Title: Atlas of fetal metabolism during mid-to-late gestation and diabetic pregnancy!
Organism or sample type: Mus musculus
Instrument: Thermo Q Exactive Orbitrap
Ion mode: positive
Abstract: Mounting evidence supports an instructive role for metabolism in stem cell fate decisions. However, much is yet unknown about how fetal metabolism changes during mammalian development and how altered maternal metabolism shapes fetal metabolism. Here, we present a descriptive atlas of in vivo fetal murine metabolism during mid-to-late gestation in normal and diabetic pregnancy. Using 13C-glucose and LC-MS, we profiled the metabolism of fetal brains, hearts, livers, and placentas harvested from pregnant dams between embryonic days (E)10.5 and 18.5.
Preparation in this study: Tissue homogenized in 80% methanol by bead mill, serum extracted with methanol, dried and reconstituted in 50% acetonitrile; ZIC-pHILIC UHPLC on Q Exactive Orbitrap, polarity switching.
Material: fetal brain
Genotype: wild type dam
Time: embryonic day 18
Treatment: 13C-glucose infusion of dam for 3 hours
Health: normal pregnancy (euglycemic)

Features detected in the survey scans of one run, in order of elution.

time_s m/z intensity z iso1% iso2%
360 302.1330 4.4e4 - - -
360 235.1464 4.3e4 - - -
360 363.1532 3.7e4 - - -
360 446.0678 3.4e4 - - -
360 428.2044 3.3e4 - - -
360 379.1692 3.2e4 - - -
360 180.0682 2.9e4 - - -
360 227.1380 2.6e4 - - -
360 354.2833 2.0e4 - - -
360 97.9914 2.0e4 - - -
364 116.0819 1.8e5 - - -
364 198.0882 1.7e5 - - -
364 226.0440 1.4e5 - - -
364 117.1069 1.3e5 - - -
364 297.1432 1.0e5 - - -
364 372.0816 8.6e4 - - -
364 182.1450 7.2e4 - - -
364 182.1070 6.0e4 - - -
364 371.1110 5.4e4 - - -
364 183.0776 4.2e4 - - -
364 225.0860 3.7e4 - - -
364 385.2172 2.7e4 - - -
364 279.0998 2.3e4 - - -
367 116.0389 2.0e5 - - -
367 188.0344 1.5e5 - - -
367 158.0918 1.3e5 - - -
367 284.0974 8.4e4 - - -
367 244.1644 3.9e4 - - -
367 355.2035 3.2e4 - - -
367 181.0075 2.7e4 - - -
370 162.0837 1.7e5 - - -
370 162.1013 1.6e5 - - -
370 393.1673 1.2e5 - - -
370 369.2114 7.7e4 - - -
370 182.0554 3.6e4 - - -
370 234.9816 3.4e4 - - -
370 106.0863 3.4e4 - - -
370 130.1587 2.8e4 - - -
373 162.0983 7.0e4 - - -
373 414.2248 3.3e4 - - -
373 112.0756 3.0e4 - - -
373 407.1089 2.6e4 - - -
373 244.1170 2.6e4 - - -
376 160.1258 1.3e5 - - -
376 213.0628 1.0e5 - - -
376 161.1298 6.7e4 - - -
376 146.1365 6.1e4 - - -
376 364.1153 5.6e4 - - -
376 102.0915 4.8e4 - - -
376 116.0808 4.7e4 - - -
376 274.1861 4.6e4 - - -
376 160.1084 4.6e4 - - -
376 386.1937 4.6e4 - - -
376 270.1185 3.8e4 - - -
376 246.1439 3.3e4 - - -
376 147.1140 3.1e4 - - -
376 230.1139 2.8e4 - - -
376 143.1061 2.3e4 - - -
376 205.0853 2.2e4 - - -
379 187.1258 8.5e4 - - -
379 247.1279 5.4e4 - - -
379 164.0661 5.4e4 - - -
379 117.0772 5.3e4 - - -
379 176.1041 4.2e4 - - -
379 207.1584 3.0e4 - - -
379 155.0096 3.0e4 - - -
379 180.1588 2.5e4 - - -
382 162.1231 1.3e5 - - -
382 160.0802 8.3e4 - - -
382 146.1233 7.3e4 - - -
382 146.0983 6.6e4 - - -
382 362.1196 6.1e4 - - -
382 230.0415 5.7e4 - - -
382 146.0704 5.2e4 - - -
382 213.0150 5.0e4 - - -
382 160.1456 4.3e4 - - -
382 428.1297 4.2e4 - - -
382 175.0822 4.0e4 - - -
382 237.1953 3.2e4 - - -
382 357.2110 2.9e4 - - -
382 160.0603 2.8e4 - - -
382 199.1685 2.3e4 - - -
385 269.0385 2.1e5 - - -
385 183.0427 1.2e5 - - -
385 596.2141 9.4e4 1 37 -
385 144.1014 8.5e4 - - -
385 398.1289 7.7e4 - - -
385 480.1260 6.6e4 - - -
385 291.0203 5.6e4 - - -
385 279.1175 5.2e4 - - -
385 419.1364 4.6e4 - - -
385 168.0683 3.7e4 - - -
385 145.0968 3.5e4 - - -
385 380.1897 3.2e4 - - -
385 141.1130 3.0e4 - - -
385 275.1339 3.0e4 - - -
385 129.0656 2.9e4 - - -
385 235.1167 2.8e4 - - -
389 262.1275 8.0e4 - - -
389 342.2006 7.7e4 - - -
389 344.0881 6.5e4 - - -
389 212.1747 5.8e4 - - -
389 228.1069 5.3e4 - - -
389 139.0174 5.1e4 - - -
389 195.1221 4.3e4 - - -
389 254.0683 4.2e4 - - -
389 236.1490 3.2e4 - - -
389 365.2052 3.0e4 - - -
389 179.0631 2.3e4 - - -
389 95.0606 2.3e4 - - -
389 274.1747 2.1e4 - - -
389 401.2457 2.1e4 - - -
392 180.0861 1.2e5 - - -
392 150.0578 7.4e4 - - -
392 198.0966 7.3e4 - - -
392 168.0760 5.8e4 - - -
392 210.0603 5.0e4 - - -
392 158.0808 3.8e4 - - -
392 123.0550 3.2e4 - - -
392 156.1014 3.2e4 - - -
392 189.0298 2.7e4 - - -
392 190.0492 2.6e4 - - -
392 209.0720 2.5e4 - - -
392 218.1015 2.1e4 - - -
392 104.0825 1.8e4 - - -
395 322.1054 2.1e5 1 14 -
395 225.0708 1.8e5 - - -
395 440.2041 1.5e5 1 19 -
395 192.1588 1.3e5 - - -
395 248.1117 9.2e4 - - -
395 116.0833 7.8e4 - - -
395 330.1281 7.5e4 - - -
395 202.0706 6.4e4 - - -
395 190.0815 6.1e4 - - -
395 192.0648 5.9e4 - - -
395 208.0445 4.9e4 - - -
395 220.1171 4.7e4 - - -
395 351.1567 3.9e4 - - -
395 174.0392 3.7e4 - - -
395 360.1387 3.2e4 - - -
395 292.0343 2.9e4 - - -
395 246.1327 2.8e4 - - -
395 215.1381 2.7e4 - - -
395 236.1118 2.6e4 - - -
395 401.1749 2.6e4 - - -
395 193.1329 2.6e4 - - -
395 260.0880 2.1e4 - - -
395 192.0859 2.0e4 - - -
395 139.0498 1.9e4 - - -
395 213.1589 1.9e4 - - -
395 497.2253 1.8e4 - - -
395 207.1235 1.7e4 - - -
398 350.1000 6.5e4 - - -
398 146.1645 6.3e4 - - -
398 212.1362 4.9e4 - - -
398 277.0882 4.8e4 - - -
398 332.0735 3.9e4 - - -
398 810.1289 2.9e4 - - -
398 487.2110 2.6e4 - - -
401 164.0288 1.0e5 - - -
401 117.0658 6.3e4 - - -
401 252.1066 5.9e4 - - -
401 212.0521 5.5e4 - - -
401 207.1073 4.2e4 - - -
401 372.0822 3.2e4 - - -
401 366.1142 2.7e4 - - -
401 574.0914 2.5e4 - - -
401 432.2347 2.3e4 - - -
404 204.0972 2.1e5 1 17 -
404 211.0877 1.8e5 - - -
404 212.1040 1.2e5 - - -
404 543.1809 7.3e4 - - -
404 120.0546 7.2e4 - - -
404 411.1592 6.5e4 - - -
404 221.0414 5.5e4 - - -
404 176.0910 5.4e4 - - -
404 200.1122 5.1e4 - - -
404 189.1057 4.8e4 - - -
404 208.0776 4.8e4 - - -
404 422.1042 4.7e4 - - -
404 382.1987 4.2e4 - - -
404 155.0421 4.1e4 - - -
404 219.0968 4.0e4 - - -
404 416.1546 3.9e4 - - -
404 345.1672 3.9e4 - - -
404 286.1053 3.4e4 - - -
404 253.1104 3.3e4 - - -
404 244.0476 3.3e4 - - -
404 255.1166 3.1e4 - - -
404 288.1372 3.1e4 - - -
404 429.1572 3.0e4 - - -
404 304.0988 2.9e4 - - -
404 200.1023 2.6e4 - - -
404 128.0703 2.6e4 - - -
404 413.1747 2.6e4 - - -
404 283.1202 2.1e4 - - -
404 203.1832 1.8e4 - - -
404 178.0349 1.7e4 - - -
404 229.1273 1.7e4 - - -
407 142.0470 2.0e5 - - -
